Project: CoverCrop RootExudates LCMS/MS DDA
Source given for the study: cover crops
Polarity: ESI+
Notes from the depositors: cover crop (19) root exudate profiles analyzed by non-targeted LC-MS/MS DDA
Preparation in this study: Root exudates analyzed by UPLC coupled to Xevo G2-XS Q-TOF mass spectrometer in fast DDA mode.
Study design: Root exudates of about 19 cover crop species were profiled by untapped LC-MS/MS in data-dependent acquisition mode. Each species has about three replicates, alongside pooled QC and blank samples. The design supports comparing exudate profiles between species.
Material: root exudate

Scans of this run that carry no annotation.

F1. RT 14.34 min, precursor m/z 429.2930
dominant [over 30%] at m/z 81.072 / 100.110 / 148.116 / 199.039 / 411.261.

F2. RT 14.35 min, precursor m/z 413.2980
dominant [over 30%] at m/z 217.110 / 307.126.

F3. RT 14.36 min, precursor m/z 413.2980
dominant [over 30%] at m/z 203.079 / 289.094 / 326.215 / 357.112.

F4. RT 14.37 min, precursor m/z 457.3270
dominant [over 30%] at m/z 107.966 / 158.989 / 189.012 / 236.084 / 259.060 / 305.144 / 399.309.

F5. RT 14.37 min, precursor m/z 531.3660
dominant [over 30%] at m/z 107.969 / 329.161 / 331.199 / 346.167 / 450.957 / 487.114 / 487.395.

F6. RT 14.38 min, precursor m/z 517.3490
dominant [over 30%] at m/z 191.181 / 345.090 / 417.219.

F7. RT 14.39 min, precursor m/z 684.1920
dominant [over 30%] at m/z 341.021 / 429.091 / 430.092.
intermediate [10 to 30%] at m/z 221.085 / 281.054 / 355.069 / 356.070 / 429.113.
minor [up to 10%] at m/z 147.069 / 207.039 / 295.102 / 342.016 / 356.083 / 431.096 / 489.063 / 652.160.

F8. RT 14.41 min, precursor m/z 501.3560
dominant [over 30%] at m/z 295.178.
intermediate [10 to 30%] at m/z 173.136 / 191.022 / 217.067 / 221.215 / 277.150 / 277.168 / 317.252 / 365.999 / 411.246 / 428.306 / 455.300.

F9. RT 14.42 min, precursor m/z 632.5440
dominant [over 30%] at m/z 189.047 / 191.147 / 225.024 / 456.289.

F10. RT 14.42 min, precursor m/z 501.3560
dominant [over 30%] at m/z 135.083 / 229.150 / 295.175 / 386.188 / 501.350.
intermediate [10 to 30%] at m/z 104.107 / 118.973 / 215.130 / 263.098 / 361.404 / 384.170.

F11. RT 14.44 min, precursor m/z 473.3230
dominant [over 30%] at m/z 64.981 / 161.016 / 349.163 / 370.205 / 398.112 / 413.299 / 446.250 / 447.260.

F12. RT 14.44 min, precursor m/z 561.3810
dominant [over 30%] at m/z 561.382.
intermediate [10 to 30%] at m/z 116.053 / 201.049 / 273.019 / 339.179 / 346.203 / 462.308 / 499.374 / 525.970.

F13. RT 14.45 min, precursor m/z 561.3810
dominant [over 30%] at m/z 107.966 / 249.071 / 267.143 / 284.098 / 439.812 / 443.449 / 524.414 / 558.242.

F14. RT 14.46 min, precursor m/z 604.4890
dominant [over 30%] at m/z 317.177 / 355.160 / 565.310.

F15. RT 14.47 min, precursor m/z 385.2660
dominant [over 30%] at m/z 136.080 / 161.005 / 240.066 / 251.132 / 265.153 / 330.184.

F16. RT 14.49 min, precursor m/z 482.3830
dominant [over 30%] at m/z 441.299.
intermediate [10 to 30%] at m/z 133.094 / 442.295 / 442.315.
minor [up to 10%] at m/z 89.057 / 89.063 / 177.111 / 181.034 / 217.197 / 283.175 / 357.148 / 392.084 / 431.935.

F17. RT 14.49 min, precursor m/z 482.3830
dominant [over 30%] at m/z 441.305.
intermediate [10 to 30%] at m/z 442.290 / 442.309.
minor [up to 10%] at m/z 89.063 / 133.082 / 134.086 / 144.968 / 171.063 / 226.137 / 256.260 / 283.182 / 284.185 / 373.162 / 441.329 / 442.254 / 465.168.

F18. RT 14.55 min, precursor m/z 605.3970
dominant [over 30%] at m/z 99.951 / 161.130 / 195.126 / 252.211 / 363.290 / 387.380 / 424.109 / 436.108 / 477.159.

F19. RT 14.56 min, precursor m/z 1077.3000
dominant [over 30%] at m/z 414.189 / 579.136 / 1077.294.
intermediate [10 to 30%] at m/z 223.065 / 376.213 / 449.134 / 520.150 / 658.632 / 719.139.

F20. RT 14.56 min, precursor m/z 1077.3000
dominant [over 30%] at m/z 373.108 / 448.117 / 506.107 / 604.907 / 780.901.
intermediate [10 to 30%] at m/z 311.144 / 353.992 / 375.092 / 506.081 / 992.919.

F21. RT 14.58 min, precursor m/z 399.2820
dominant [over 30%] at m/z 172.038 / 177.014 / 179.067 / 180.105 / 192.103 / 231.109 / 251.091 / 358.153.

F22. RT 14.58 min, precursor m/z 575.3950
dominant [over 30%] at m/z 74.096 / 206.887 / 421.130 / 434.962 / 491.508 / 492.949 / 535.360.

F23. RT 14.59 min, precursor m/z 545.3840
dominant [over 30%] at m/z 107.972 / 147.010 / 149.094 / 261.108 / 281.068 / 318.104 / 428.290 / 499.291 / 501.324.

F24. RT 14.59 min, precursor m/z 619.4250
dominant [over 30%] at m/z 370.961 / 380.259 / 474.080 / 537.977.

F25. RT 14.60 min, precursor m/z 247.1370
dominant [over 30%] at m/z 124.085 / 124.092 / 148.088.
intermediate [10 to 30%] at m/z 107.068 / 141.012 / 165.114 / 189.126.
minor [up to 10%] at m/z 83.064 / 100.075 / 100.939 / 107.056 / 108.067 / 125.084 / 165.141.

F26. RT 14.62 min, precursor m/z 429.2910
dominant [over 30%] at m/z 126.972 / 189.014 / 221.111 / 230.889 / 249.140 / 259.133 / 261.135 / 269.082 / 312.164 / 345.070 / 411.241 / 411.277.

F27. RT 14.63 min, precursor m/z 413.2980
dominant [over 30%] at m/z 103.012 / 161.020 / 174.052 / 196.972 / 201.025 / 332.310 / 377.224 / 395.188 / 396.196 / 403.991.
intermediate [10 to 30%] at m/z 355.156 / 396.225.

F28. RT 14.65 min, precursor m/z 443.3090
dominant [over 30%] at m/z 252.011 / 341.019 / 430.321 / 436.135.

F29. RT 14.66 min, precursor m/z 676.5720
dominant [over 30%] at m/z 269.151 / 324.819 / 434.042 / 568.968 / 590.394 / 602.375 / 618.325 / 628.424 / 631.381.

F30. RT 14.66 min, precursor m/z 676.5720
dominant [over 30%] at m/z 125.132 / 247.039 / 260.918 / 416.331.

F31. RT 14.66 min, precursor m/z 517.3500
dominant [over 30%] at m/z 125.062 / 432.119 / 435.126.

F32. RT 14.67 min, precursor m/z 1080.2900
dominant [over 30%] at m/z 446.120 / 752.999 / 901.939 / 928.480 / 969.130 / 1038.935.

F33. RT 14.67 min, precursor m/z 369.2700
dominant [over 30%] at m/z 125.023 / 179.109 / 235.129.
intermediate [10 to 30%] at m/z 121.033 / 193.159 / 206.132 / 211.130 / 221.115 / 235.164 / 305.174 / 309.258 / 323.185 / 335.218 / 353.220 / 369.264.

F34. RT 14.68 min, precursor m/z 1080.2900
dominant [over 30%] at m/z 484.500 / 657.690 / 694.685 / 701.816 / 909.426 / 1064.057 / 1077.888.

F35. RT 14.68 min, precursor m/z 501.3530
dominant [over 30%] at m/z 151.075 / 277.176 / 281.702 / 284.778 / 295.173 / 352.708 / 437.184 / 467.272.

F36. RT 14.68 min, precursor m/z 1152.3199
dominant [over 30%] at m/z 812.166 / 1152.320.
intermediate [10 to 30%] at m/z 233.107 / 852.543.

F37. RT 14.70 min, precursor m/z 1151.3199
dominant [over 30%] at m/z 1151.316.
intermediate [10 to 30%] at m/z 1049.473.
minor [up to 10%] at m/z 449.122 / 451.198 / 1095.666.

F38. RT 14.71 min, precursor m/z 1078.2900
dominant [over 30%] at m/z 1078.288.
minor [up to 10%] at m/z 177.049 / 295.219 / 375.094 / 538.730 / 549.841 / 559.244 / 588.997 / 613.346 / 688.408 / 693.392 / 716.442 / 862.994 / 883.309 / 909.730 / 928.769 / 1043.805 / 1065.946 / 1067.751.

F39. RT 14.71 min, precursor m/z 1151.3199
dominant [over 30%] at m/z 298.091 / 373.110 / 374.104 / 376.120 / 447.125 / 448.118 / 817.908.

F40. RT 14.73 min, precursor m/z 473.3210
dominant [over 30%] at m/z 129.053 / 189.050 / 207.099 / 249.156 / 281.195 / 376.188 / 447.257.

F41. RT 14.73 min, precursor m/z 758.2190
dominant [over 30%] at m/z 221.090 / 281.053 / 341.032 / 355.083 / 429.087 / 503.119.
intermediate [10 to 30%] at m/z 147.067 / 281.036 / 295.105 / 341.013 / 342.019 / 355.066 / 415.036 / 416.044 / 430.107 / 504.113.
minor [up to 10%] at m/z 244.100 / 282.057 / 355.053 / 407.279 / 415.061 / 758.209.

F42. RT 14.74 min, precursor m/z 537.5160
dominant [over 30%] at m/z 282.280 / 299.307.
intermediate [10 to 30%] at m/z 254.249 / 281.298 / 283.281.
minor [up to 10%] at m/z 271.283 / 282.300 / 385.195 / 423.198.

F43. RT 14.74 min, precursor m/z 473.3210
dominant [over 30%] at m/z 237.035 / 240.960 / 243.079 / 247.129 / 260.097 / 263.139 / 283.169 / 301.139 / 386.217 / 427.164.

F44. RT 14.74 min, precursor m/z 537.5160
dominant [over 30%] at m/z 281.296 / 282.279 / 299.307.
intermediate [10 to 30%] at m/z 281.311 / 283.282 / 300.314.
minor [up to 10%] at m/z 196.002.

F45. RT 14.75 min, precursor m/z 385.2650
dominant [over 30%] at m/z 160.999.
intermediate [10 to 30%] at m/z 165.051 / 176.036 / 368.412.

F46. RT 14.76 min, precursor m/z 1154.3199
dominant [over 30%] at m/z 1154.313.
intermediate [10 to 30%] at m/z 715.628 / 905.830.
minor [up to 10%] at m/z 179.118 / 1011.211 / 1073.951 / 1142.286.

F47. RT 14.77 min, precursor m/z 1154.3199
dominant [over 30%] at m/z 739.768.
intermediate [10 to 30%] at m/z 788.605 / 934.160.

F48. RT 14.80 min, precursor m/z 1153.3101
dominant [over 30%] at m/z 618.335 / 720.059 / 934.255 / 1069.388 / 1138.866.

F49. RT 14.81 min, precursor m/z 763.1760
dominant [over 30%] at m/z 763.181.
intermediate [10 to 30%] at m/z 284.044.
minor [up to 10%] at m/z 175.954 / 215.146 / 285.050 / 343.024 / 357.069 / 366.201 / 415.350 / 417.028 / 431.097 / 432.093 / 464.307 / 503.418 / 504.118 / 505.356 / 555.453 / 642.141 / 660.327 / 677.611 / 722.983 / 749.953.

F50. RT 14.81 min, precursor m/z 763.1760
dominant [over 30%] at m/z 763.166.
intermediate [10 to 30%] at m/z 575.853.
minor [up to 10%] at m/z 149.958 / 268.999 / 281.043 / 283.045 / 284.049 / 284.277 / 337.308 / 358.070 / 574.102 / 591.382 / 611.376 / 614.109 / 641.972 / 672.489 / 718.513 / 736.440 / 761.586.

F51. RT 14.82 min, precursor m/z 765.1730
dominant [over 30%] at m/z 765.175.
intermediate [10 to 30%] at m/z 719.076.
minor [up to 10%] at m/z 255.715 / 340.985 / 420.032 / 455.835 / 464.972 / 566.537 / 645.475 / 706.957.

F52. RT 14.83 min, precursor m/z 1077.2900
dominant [over 30%] at m/z 223.128 / 356.077 / 447.120 / 448.120 / 465.126 / 522.144 / 548.469 / 570.369 / 852.941 / 856.810 / 929.138 / 951.889 / 995.927.

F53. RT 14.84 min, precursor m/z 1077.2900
dominant [over 30%] at m/z 298.090 / 382.468 / 447.126 / 690.764.
intermediate [10 to 30%] at m/z 217.090 / 357.066 / 506.993 / 843.605 / 1035.077 / 1044.777.

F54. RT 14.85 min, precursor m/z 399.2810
dominant [over 30%] at m/z 98.986 / 133.067 / 179.065 / 220.054 / 273.108 / 383.140.

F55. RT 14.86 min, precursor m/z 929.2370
dominant [over 30%] at m/z 929.241.
minor [up to 10%] at m/z 248.257 / 355.077 / 356.077 / 419.276 / 429.095 / 513.977 / 520.625 / 573.419 / 637.548 / 674.797 / 760.037 / 772.627 / 820.997 / 848.959 / 888.982 / 911.671.

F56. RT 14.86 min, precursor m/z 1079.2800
dominant [over 30%] at m/z 1079.272.
minor [up to 10%] at m/z 371.116 / 691.362 / 953.912 / 1021.900.

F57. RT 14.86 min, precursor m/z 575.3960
dominant [over 30%] at m/z 136.060 / 259.214 / 280.078 / 331.242.

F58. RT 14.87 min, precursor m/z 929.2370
dominant [over 30%] at m/z 150.055 / 432.093 / 754.519 / 773.637 / 819.981 / 845.001.
intermediate [10 to 30%] at m/z 181.947 / 203.025 / 247.168 / 298.091 / 365.224 / 373.100 / 374.108 / 431.072 / 447.115 / 450.129 / 651.556 / 697.137 / 771.636 / 784.859 / 916.579.

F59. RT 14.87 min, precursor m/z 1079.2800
dominant [over 30%] at m/z 373.082 / 373.102 / 500.924 / 583.413 / 782.869 / 1016.742 / 1038.968.

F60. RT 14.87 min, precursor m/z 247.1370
dominant [over 30%] at m/z 124.087.
intermediate [10 to 30%] at m/z 148.086 / 207.032.
minor [up to 10%] at m/z 83.058 / 107.063 / 125.088 / 189.125.
